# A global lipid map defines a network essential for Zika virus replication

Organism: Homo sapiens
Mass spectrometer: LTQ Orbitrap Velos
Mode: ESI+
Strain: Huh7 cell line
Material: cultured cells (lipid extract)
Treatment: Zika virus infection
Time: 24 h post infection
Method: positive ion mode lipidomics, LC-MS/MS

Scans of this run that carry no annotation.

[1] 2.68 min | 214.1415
strong (>30%): 196.2498
medium (5-30%): 85.0980 113.9385 153.1851 158.0642 179.1654

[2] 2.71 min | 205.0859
strong (>30%): 149.0148
medium (5-30%): 135.0882 147.1274 160.9785 163.2120 187.0521 188.0488

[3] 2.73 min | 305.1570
strong (>30%): 155.0276 173.0662 217.0910 261.1028
medium (5-30%): 287.1675
weak (<5%): 89.0900 128.9840 133.1246 145.0327 179.0478 199.1495 209.1496 223.1339 231.0543 234.1775 239.1147 273.2354 288.1015

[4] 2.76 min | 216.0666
strong (>30%): 85.0784 111.1110 128.0739 198.1607
medium (5-30%): 154.1416 156.0984 157.1303 199.1572
weak (<5%): 143.1880 153.0119 173.1401 184.0493

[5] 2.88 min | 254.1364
strong (>30%): 236.2121
medium (5-30%): 154.1898 172.2173 182.0751 187.0103 195.2154 212.2546 221.9683 237.1816
weak (<5%): 128.9456 135.1454 136.8944 148.0909 184.1566 194.0630 209.2337 242.1643

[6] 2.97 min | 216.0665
strong (>30%): 198.1107
medium (5-30%): 116.1527 154.0962 173.1311 199.0898
weak (<5%): 158.0927 163.9195 171.1586 175.0552

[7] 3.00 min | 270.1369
strong (>30%): 128.9536 169.1700 208.1331 229.9239 239.9208
medium (5-30%): 129.0526 150.8046 167.0683 167.0734 195.0368 220.9475

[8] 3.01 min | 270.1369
strong (>30%): 187.1644 252.1760 253.2116
medium (5-30%): 88.0971 103.1162 129.0124 168.0553 209.0780 225.2579 234.1786 242.1340
weak (<5%): 124.1533 156.1398 177.0992 199.1732 206.9065 226.0515 228.2619

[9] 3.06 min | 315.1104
strong (>30%): 128.9535
medium (5-30%): 92.1030 147.0797 186.1404 187.1114 203.0065 214.1977 269.0910 269.1860 274.9122 284.7693 297.1844

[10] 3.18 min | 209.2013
strong (>30%): 149.1082 167.0506 191.1823
medium (5-30%): 71.0621 111.1482 147.1820 151.1611 153.1514 163.0969 173.2144 181.1800
weak (<5%): 99.0165 121.0821 123.0120 127.0934 133.1671 136.0388 177.1226

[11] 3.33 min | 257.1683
strong (>30%): 175.2233 194.9725 212.1742 239.1558
medium (5-30%): 131.8501 144.1750 153.1840 170.0832 185.1748 196.0409 197.1381 201.0909 213.2067 240.2625
weak (<5%): 116.0701 125.0999 146.9322 193.9484

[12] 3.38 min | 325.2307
strong (>30%): 325.2307
medium (5-30%): 241.1734
weak (<5%): 100.1118 128.9533 184.1692

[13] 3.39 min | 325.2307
strong (>30%): 241.2179
medium (5-30%): 100.1085 242.2482 283.1249 307.2906
weak (<5%): 159.0374 184.2043 191.2221 209.0538 215.1901 216.1847 247.2159 251.2535 265.2254 281.0804 295.2966 306.2628 308.1692

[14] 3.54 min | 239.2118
strong (>30%): 133.0310 135.0521 203.1810 221.1255
medium (5-30%): 88.0755 109.0926 152.0458 157.0540 177.0854 179.1450 181.0101 183.1261 195.1811 211.1288 222.2807 223.2529
weak (<5%): 180.1982 198.2021

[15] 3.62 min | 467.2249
strong (>30%): 385.0118 409.1507 449.3477 450.2582
medium (5-30%): 101.0421 251.2400 257.1719 303.1929 333.3983 371.2505 405.1882 407.1630 408.1978 410.3367 411.2792 421.4877 423.0527 458.7718

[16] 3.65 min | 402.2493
strong (>30%): 146.1645 344.2266 346.2250 357.9915 384.2026
medium (5-30%): 218.7871 316.9944 318.1757 320.1624 321.2180 342.1197 345.0985 357.3341 360.2266 360.8907 382.9956 385.1084 393.2553

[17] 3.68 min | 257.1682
strong (>30%): 175.0819
medium (5-30%): 93.0377 142.1201 143.1100 154.0419 239.1510
weak (<5%): 103.1022 106.0385 156.9581 158.0395 161.1248 183.1560 187.2327 197.1700 201.0610 211.1653 221.2340 229.2164

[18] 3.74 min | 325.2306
strong (>30%): 241.2416 307.1961
medium (5-30%): 242.2264 308.2922
weak (<5%): 139.1532 144.0968 160.9658 184.1396 205.1824 207.2609 208.2504 209.1003 237.2003 238.9510 263.2587 280.1585 284.0883 289.2076

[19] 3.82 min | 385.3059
strong (>30%): 302.9917 327.1241 366.8002 367.4182
medium (5-30%): 124.1407 128.9392 217.1360 257.2118 265.2060 268.9662 284.9484 300.1133 304.1488 321.3551 323.2571 329.2556 349.0730 368.1506

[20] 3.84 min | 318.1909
strong (>30%): 291.0013 301.1821
medium (5-30%): 112.9842 188.1927 191.1834 210.2521 243.2649 258.9922 260.0558 287.1840 300.1534
weak (<5%): 176.0461 219.9545 233.1833 244.1873 250.0625 262.2121 273.9797

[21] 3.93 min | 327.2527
strong (>30%): 116.0705 194.0091
medium (5-30%): 98.9839 128.9533 174.9918 244.9323
weak (<5%): 133.0857 186.9109 238.0362 245.0216 268.8931

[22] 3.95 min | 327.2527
strong (>30%): 116.0465 194.0537 251.0559
medium (5-30%): 175.0687 177.1179 195.0976 245.1204 285.2373 309.2960
weak (<5%): 116.9777 176.1183 252.1018 264.2314 270.0210 271.2539 291.2665 310.2645 311.3551

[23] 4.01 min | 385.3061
strong (>30%): 302.9421 327.1053 367.2127
medium (5-30%): 203.0703 227.1356 280.0985 282.2901 300.1507 304.0923 323.0871 325.0462 325.9403 341.0503 342.0661 343.0496 344.8557 349.1809 355.0201

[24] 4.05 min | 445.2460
strong (>30%): 429.2013
medium (5-30%): 361.0089 363.0529 387.2611 403.3080 427.1828
weak (<5%): 268.3144 341.1110 343.1408 383.2854 384.8618 385.8914 389.0951 401.0212 407.1465 409.1693 428.2942 436.8384

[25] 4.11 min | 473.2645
strong (>30%): 415.1867 417.2115 455.2625
medium (5-30%): 143.0029 355.1206 357.0908 361.3723 388.8709 391.0587 403.2065 413.0208 414.4787 416.3661 429.3056 431.1328 437.0138 456.2039 465.2020

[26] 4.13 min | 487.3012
strong (>30%): 365.1119 371.2137 402.9179 405.0134 427.0391 429.2201 431.2145 442.9644 469.1037
medium (5-30%): 223.2414 281.1363 316.3589 401.1730 402.1113 406.1946 448.9877 451.0940 470.3059

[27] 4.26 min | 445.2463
strong (>30%): 429.2023
medium (5-30%): 333.1856 339.2079 341.1431 360.2277 361.0685 363.1765 364.0296 385.2918 386.9070 387.8501 389.1946 401.2205 427.1864 428.5264 437.0327
weak (<5%): 315.2693 377.3723

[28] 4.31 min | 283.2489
strong (>30%): 116.0705 194.0100
medium (5-30%): 93.8659 133.0856 224.1781

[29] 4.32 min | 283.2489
strong (>30%): 116.0183 133.1460 177.1356 247.2093 265.2282
medium (5-30%): 89.0822 183.1573 194.2253 195.2150 198.9418 211.0865 213.1815 225.1559 227.2057 237.2048 239.1903 255.0144 266.1747

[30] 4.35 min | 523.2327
strong (>30%): 465.1850 505.5901
medium (5-30%): 383.1588 425.3456 438.0103 438.9721 440.9865 447.2450 463.2093 464.5662 465.8662 479.0473 481.1425 492.7964 504.8217 506.4890 515.1165 517.0510

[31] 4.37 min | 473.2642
strong (>30%): 417.0880 455.4055 456.2645
medium (5-30%): 358.4023 361.2254 388.2318 389.1116 391.0184 413.1791 414.0043 415.2617 418.0944
weak (<5%): 285.1065 357.2622 371.3777 372.0873 435.4311 441.4603

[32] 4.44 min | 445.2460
strong (>30%): 429.0928
medium (5-30%): 129.0945 229.2290 341.1049 345.2278 363.1935 382.0211 385.0963 386.2889 387.1918 389.1805 401.2392 409.1239 427.2751 432.7727
weak (<5%): 230.2020 360.1621 411.1143

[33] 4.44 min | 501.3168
strong (>30%): 501.3236
medium (5-30%): 128.9540 141.9707 160.8129 164.9230 185.9598 199.1228 251.1358 334.8700 358.1534

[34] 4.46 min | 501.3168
strong (>30%): 343.2269 353.2335 371.2377 416.9003 419.0197 442.6772 457.0300 465.1123 483.2020 484.1918
medium (5-30%): 381.4368 397.1936 416.1537 418.3221 441.1697 443.2812 459.0636 473.4454

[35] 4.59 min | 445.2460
strong (>30%): 429.1320
medium (5-30%): 332.9937 363.1553 385.1871 386.9818 419.0983 427.2060 428.1754
weak (<5%): 249.2007 265.0599 297.2907 353.1046 361.0904 363.9727 383.3091 391.4273 399.4009 401.8587

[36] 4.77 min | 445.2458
strong (>30%): 429.1429
medium (5-30%): 343.2200 360.0800 363.0810 385.1913 401.2135 427.3067 428.4429 436.9099 445.2477
weak (<5%): 320.0430 355.3649 361.0667 363.9833 381.1650 386.7812 403.3286 409.3859

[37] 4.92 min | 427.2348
strong (>30%): 269.2432 409.3130
medium (5-30%): 129.0356 287.3005 307.2570 322.7215 328.8654 341.9664 343.1744 345.1573 354.9614 367.1574 369.2161 383.1046 384.3936 391.3223 398.3022 410.3620

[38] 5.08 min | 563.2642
strong (>30%): 507.1439
medium (5-30%): 487.3716 503.0088 505.4059 531.3248 545.1073 546.1035
weak (<5%): 387.2364 443.2849 451.2290 465.4080 477.9468 480.9336 489.3052 501.1167 519.8944 541.2621 554.7675

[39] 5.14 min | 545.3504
strong (>30%): 460.8264 484.9019 487.2070 489.0594 527.4900
medium (5-30%): 128.9776 354.4006 362.1713 405.0496 433.8674 457.2770 459.8712 462.9839 500.5323 501.1533 506.1377 513.3846 528.5458

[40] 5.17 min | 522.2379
strong (>30%): 449.0427
medium (5-30%): 436.9249 440.8945 463.4001 464.6671 466.1467 481.2913 503.6777 504.4908 505.2094
weak (<5%): 422.4843 433.7184 437.9655 460.0533 462.1609 473.0579 479.8301 513.4777

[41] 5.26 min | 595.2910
strong (>30%): 481.1747
medium (5-30%): 117.0097 425.1122 539.2278
weak (<5%): 128.9540 179.1545 195.0418 261.2850 375.1009 397.3985 571.4124 574.7558 579.0994 595.2988

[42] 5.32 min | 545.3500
strong (>30%): 487.1656 502.6702 507.2294
medium (5-30%): 158.0178 239.0913 271.3064 328.8359 335.1761 394.2429 397.3988 423.4656 444.3683 446.3676 463.0023 463.8861 499.4922 509.1861 527.4785

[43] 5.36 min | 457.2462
strong (>30%): 439.2021
medium (5-30%): 211.1022 229.0380 329.1832 339.1681 357.2398 372.0470 372.9935 374.9847 397.1686 399.0438 421.2049
weak (<5%): 111.0893 156.1662 311.2356 399.9653 407.4399 440.2312

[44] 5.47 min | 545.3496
strong (>30%): 461.0573 478.2980
medium (5-30%): 296.3392 345.3286 369.4155 381.4064 429.1819 463.7153 479.4251 485.3440 489.0919 491.1485 501.1158 504.0984 525.2891 528.2640

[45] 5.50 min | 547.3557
strong (>30%): 487.1984 529.2358 530.3083
medium (5-30%): 300.1576 345.2254 362.0258 424.1325 460.0223 462.7984 465.1208 474.9041 488.2606 489.2005 502.3448 503.3107 511.2372 530.9578
weak (<5%): 525.2473

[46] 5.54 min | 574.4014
strong (>30%): 471.1021 487.3479 557.4044
medium (5-30%): 357.1102 431.2633 440.9797 488.4232 489.1259 490.1224 492.1454 493.0688 507.6512 514.0956 515.3210 516.4075 517.1645 556.3376
weak (<5%): 534.2323

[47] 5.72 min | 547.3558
strong (>30%): 488.1771 489.3099 529.3285 530.4037
medium (5-30%): 341.0873 423.2220 435.1285 462.9099 465.1319 465.8315 474.8036 487.2937 503.0463 505.1316 515.2263 528.5129 538.1284
weak (<5%): 133.0589

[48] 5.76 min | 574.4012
strong (>30%): 487.2850 516.9669 520.3571 524.7521 557.2581
medium (5-30%): 226.1504 422.4624 428.7070 431.3153 471.2219 488.9682 490.2836 510.4664 513.9564 515.9344 529.6857 531.0081 539.0056

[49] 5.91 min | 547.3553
strong (>30%): 487.3070 488.2365 489.3725 529.2834 530.3823 538.1720
medium (5-30%): 174.9226 278.9982 371.2991 431.8712 441.2404 465.2741 503.1896 505.0515 511.5045 512.3073 521.1177 538.8233

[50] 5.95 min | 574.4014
strong (>30%): 487.1799
medium (5-30%): 408.8186 431.1317 437.9343 488.1353 489.1207 515.0472 516.3495 524.5975 529.8158 539.4193 555.3575 556.4591 557.3877 559.2701
weak (<5%): 271.0101 462.2666 532.2523

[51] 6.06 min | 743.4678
strong (>30%): 683.0948 685.3288 725.4042
medium (5-30%): 235.0007 267.1659 431.1359 458.3597 531.2871 647.2522 651.1730 658.0615 661.2781 662.3739 667.5153 671.0847 684.5067 687.3426 731.1105

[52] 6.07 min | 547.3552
strong (>30%): 384.3004 487.1976 488.3911 489.3369 529.4368 530.4194
medium (5-30%): 175.1258 219.1260 305.1605 319.2911 364.2676 387.9725 390.2909 407.2868 408.3022 430.7216 432.1466 538.5804

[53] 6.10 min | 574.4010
strong (>30%): 431.2325 481.0588 482.0241 487.2597
medium (5-30%): 338.7632 544.7783 557.3538 568.3698
weak (<5%): 221.2764 252.7660 458.7722 472.7724 484.1990 488.4493 489.6875 501.2062 555.2911 556.3289

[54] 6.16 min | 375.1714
strong (>30%): 263.0471 319.1097 375.1723
weak (<5%): 264.0504 320.1136

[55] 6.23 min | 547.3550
strong (>30%): 487.3311 488.2654 530.2100
medium (5-30%): 257.3026 345.2480 354.8568 403.3673 431.4116 489.4077 491.2857 529.3358 538.4168
weak (<5%): 149.1332 485.8726 503.4356 504.4647 511.4134 530.8229

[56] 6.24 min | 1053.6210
strong (>30%): 509.3087 567.5057 995.4903
medium (5-30%): 566.8774 996.1821 997.4540
weak (<5%): 513.3019 551.3257 552.1938 568.2035 570.9477 583.5813 586.4259 719.4657 956.6696 993.3766 998.3056 1036.0068

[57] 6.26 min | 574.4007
strong (>30%): 431.2874 487.3351
medium (5-30%): 359.4330 370.7007 472.5039 474.3961 481.0880 482.0639 507.3906 513.2238 556.5148 557.4559 565.2850
weak (<5%): 177.0883 375.2401 410.2764 428.8097 489.2917

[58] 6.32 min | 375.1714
strong (>30%): 263.0468 319.1094 375.1721

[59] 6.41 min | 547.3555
strong (>30%): 489.3239 529.5499 530.4517
medium (5-30%): 462.1017 463.1921 465.1156 471.5035 474.8690 487.0031 488.2151 490.3383 491.5041 515.2421 528.5280 538.4927 539.4334
weak (<5%): 379.3308 397.1503

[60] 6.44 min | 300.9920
strong (>30%): 300.9926
weak (<5%): 165.9779 223.1119
